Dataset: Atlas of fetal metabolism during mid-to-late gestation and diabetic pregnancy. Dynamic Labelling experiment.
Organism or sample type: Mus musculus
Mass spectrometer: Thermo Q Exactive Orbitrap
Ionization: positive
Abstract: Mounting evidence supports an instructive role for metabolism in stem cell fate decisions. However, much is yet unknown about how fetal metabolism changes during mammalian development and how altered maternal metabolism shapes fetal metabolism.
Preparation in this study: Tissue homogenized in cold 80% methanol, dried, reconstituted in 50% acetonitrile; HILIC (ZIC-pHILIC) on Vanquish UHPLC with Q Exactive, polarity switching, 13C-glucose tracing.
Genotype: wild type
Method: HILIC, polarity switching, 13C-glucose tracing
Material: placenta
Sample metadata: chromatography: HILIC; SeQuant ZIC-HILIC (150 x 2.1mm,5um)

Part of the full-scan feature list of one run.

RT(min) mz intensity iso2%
0.24 251.1997 2.5e3 -
0.29 128.9493 1.4e4 -
0.29 603.8178 2.6e3 -
0.29 169.0967 2.0e3 -
0.36 519.8354 3.2e3 -
0.36 928.7529 2.9e3 -
0.36 240.1221 2.2e3 -
0.41 592.7999 1.9e4 -
0.41 424.8624 1.7e4 -
0.41 552.3876 3.3e3 -
0.41 393.4420 2.9e3 -
0.41 488.8369 2.6e3 -
0.41 530.4056 2.5e3 -
0.46 552.8082 3.4e4 -
0.46 636.7906 1.1e4 -
0.46 508.8448 1.0e4 -
0.46 764.7357 8.0e3 -
0.46 698.7638 6.9e3 -
0.46 435.8535 3.4e3 -
0.46 420.8652 3.0e3 -
0.46 760.7894 2.8e3 -
0.46 658.3507 2.6e3 -
0.46 301.1399 2.3e3 -
0.46 110.1045 2.2e3 -
0.46 101.1155 2.1e3 -
0.46 129.1271 2.0e3 -
0.46 173.0916 1.9e3 -
0.52 402.8806 1.5e4 -
0.52 614.8084 1.1e4 -
0.52 592.8262 9.4e3 -
0.52 720.7717 7.0e3 -
0.52 676.8082 6.5e3 -
0.52 112.0759 6.4e3 -
0.52 654.8264 4.6e3 -
0.52 507.9774 3.5e3 -
0.52 370.1842 3.0e3 -
0.52 656.7986 3.0e3 -
0.52 240.1697 2.6e3 -
0.52 822.7889 2.4e3 -
0.52 457.4149 2.2e3 -
0.52 224.1271 2.1e3 -
0.52 177.1267 2.1e3 -
0.57 658.7721 1.8e4 -
0.57 698.7907 7.5e3 -
0.57 570.8449 6.8e3 -
0.57 569.9149 2.8e3 -
0.57 103.9557 2.6e3 -
0.57 271.2252 1.9e3 -
0.57 716.8262 1.7e3 -
0.63 95.0857 8.4e4 -
0.63 573.9496 4.0e3 -
0.63 488.4150 3.8e3 -
0.63 529.9226 3.5e3 -
0.63 447.3451 2.5e3 -
0.63 73.0652 2.4e3 -
0.63 679.9121 2.4e3 -
0.63 261.1585 2.1e3 -
0.63 551.9673 2.0e3 -
0.63 274.9170 2.0e3 -
0.69 342.8846 3.3e3 -
0.69 138.0546 3.1e3 -
0.69 244.1321 2.6e3 -
0.69 594.8001 2.3e3 -
0.69 88.0218 2.2e3 -
0.69 462.8180 2.2e3 -
0.74 406.2206 2.7e3 -
0.74 212.0773 2.3e3 -
0.74 179.1060 2.2e3 -
0.80 212.1080 3.8e3 -
0.85 566.8023 3.2e3 -
0.85 546.7916 2.6e3 -
0.85 258.9355 2.5e3 -
0.85 253.1786 2.4e3 -
0.85 232.0396 2.3e3 -
0.85 128.0815 2.1e3 -
0.85 91.0949 2.1e3 -
0.91 506.7995 4.0e3 -
0.91 285.1795 2.2e3 -
0.91 139.0860 2.2e3 -
0.96 440.8277 4.2e3 -
0.96 612.7637 2.3e3 -
0.96 275.2569 2.1e3 -
0.96 124.0966 2.1e3 -
0.96 197.1165 1.8e3 -
1.02 537.1632 2.0e3 -
1.08 294.8721 1.3e4 -
1.08 564.7578 3.0e3 -
1.08 588.7845 2.8e3 -
1.08 137.0706 2.5e3 -
1.08 243.1480 2.3e3 -
1.08 421.1712 1.8e3 -
1.14 292.8750 3.9e4 -
1.14 228.9007 7.0e3 -
1.14 375.9537 2.9e3 -
1.14 112.0949 2.9e3 -
1.14 120.9401 2.5e3 -
1.14 602.7523 2.5e3 -
1.14 286.2728 2.2e3 -
1.14 98.0713 2.1e3 -
1.14 388.1947 1.9e3 -
